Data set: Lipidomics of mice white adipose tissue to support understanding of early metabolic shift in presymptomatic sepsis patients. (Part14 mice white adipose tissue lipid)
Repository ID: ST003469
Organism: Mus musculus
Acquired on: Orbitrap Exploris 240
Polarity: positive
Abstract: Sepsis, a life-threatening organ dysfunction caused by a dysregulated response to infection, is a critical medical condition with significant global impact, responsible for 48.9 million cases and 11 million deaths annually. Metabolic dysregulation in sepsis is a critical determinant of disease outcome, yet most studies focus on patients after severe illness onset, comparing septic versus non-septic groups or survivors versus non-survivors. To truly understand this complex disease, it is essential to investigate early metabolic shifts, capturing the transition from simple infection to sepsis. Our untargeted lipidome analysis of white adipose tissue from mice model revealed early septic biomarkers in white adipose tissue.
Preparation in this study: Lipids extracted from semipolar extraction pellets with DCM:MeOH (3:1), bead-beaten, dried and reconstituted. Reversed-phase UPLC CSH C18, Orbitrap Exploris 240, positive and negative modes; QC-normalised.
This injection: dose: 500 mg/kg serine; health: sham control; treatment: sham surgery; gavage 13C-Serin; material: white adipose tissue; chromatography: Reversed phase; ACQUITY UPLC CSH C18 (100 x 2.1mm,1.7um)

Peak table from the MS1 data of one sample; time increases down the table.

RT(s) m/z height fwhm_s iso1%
431 651.539 1.6e6 7 -
431 624.521 1.4e6 8 -
431 510.489 1.3e6 7 35
431 655.491 8.6e5 7 46
431 427.252 8.0e5 9 -
432 680.583 1.7e6 7 36
432 508.472 4.8e6 8 37
432 587.465 1.9e6 6 41
432 564.535 1.5e6 7 42
432 708.613 1.3e6 6 50
432 826.594 1.1e6 8 52
432 638.572 9.6e5 6 54
432 492.478 9.2e5 6 41
432 491.446 9.1e5 10 44
432 589.479 8.2e5 7 26
432 658.509 7.9e5 6 -
432 513.429 7.6e5 7 36
433 652.551 3.1e6 7 50
433 582.509 3.1e6 7 36
433 339.290 3.0e6 7 21
433 421.404 2.2e6 7 28
433 456.441 1.3e6 8 -
433 612.520 8.8e5 8 44
433 550.519 8.5e5 9 51
434 909.546 1.9e6 7 47
434 610.541 1.3e6 7 38
434 925.513 1.1e6 6 61
434 565.484 8.5e5 7 37
434 461.397 6.7e5 9 -
434 459.419 6.9e5 8 38
435 477.431 1.4e6 8 39
435 536.504 1.4e6 10 44
435 750.567 1.1e6 7 41
435 932.620 1.1e6 5 33
435 931.611 9.4e5 8 -
435 627.535 5.0e6 8 47
435 743.578 1.7e6 21 -
436 770.569 3.4e6 16 51
436 554.514 1.8e6 7 38
436 439.415 1.7e6 14 29
436 801.544 9.4e5 8 -
437 740.523 3.8e6 10 50
437 790.575 1.3e6 8 -
437 447.420 9.4e5 11 34
437 805.052 8.4e5 6 -
437 203.086 1.7e6 10 -
437 866.524 1.4e6 8 47
438 780.591 4.9e6 8 49
438 802.042 1.4e6 7 -
438 410.762 1.3e6 8 50
438 538.448 6.8e5 8 -
439 674.536 3.2e6 7 44
439 786.506 1.3e6 7 -
439 930.607 1.2e6 9 -
439 793.557 1.1e6 5 104
439 1192.830 8.1e5 3 -
439 731.602 8.0e5 5 -
439 791.581 7.9e5 11 -
439 796.583 7.6e5 8 -
440 526.448 1.5e6 8 -
440 730.599 9.8e5 7 -
440 766.599 6.7e5 4 -
441 698.537 2.8e6 6 51
441 762.532 2.2e6 10 67
441 1454.057 8.1e5 8 68
441 531.402 7.1e5 8 -
441 522.488 3.7e6 7 38
441 540.498 2.4e6 8 42
441 562.480 1.7e6 7 37
441 644.489 1.1e6 8 42
442 748.528 3.4e6 9 -
442 797.529 1.2e6 7 -
443 648.520 1.2e6 10 -
443 759.483 7.1e5 7 -
443 678.568 2.1e6 7 46
443 620.489 1.0e6 8 -
444 707.600 3.0e6 12 -
444 655.491 2.2e6 7 44
444 740.559 1.5e6 12 -
444 664.491 1.2e6 8 51
444 671.464 9.2e5 7 -
444 711.516 6.8e5 10 37
445 610.482 1.1e6 7 55
445 836.607 9.5e5 10 -
446 587.427 3.2e6 7 35
446 603.402 2.5e6 7 40
446 749.532 2.0e6 14 -
446 624.520 1.9e6 10 40
446 680.480 1.7e6 6 43
446 710.513 1.5e6 10 -
446 598.505 9.3e5 9 38
446 607.391 8.0e5 7 49
447 610.507 4.0e6 6 32
447 659.527 2.7e6 8 45
447 483.441 1.7e6 7 31
447 705.561 2.8e6 20 -
447 586.438 2.0e6 7 -
447 812.618 1.5e6 7 54
448 505.423 7.1e5 8 49
449 754.575 3.0e6 10 50
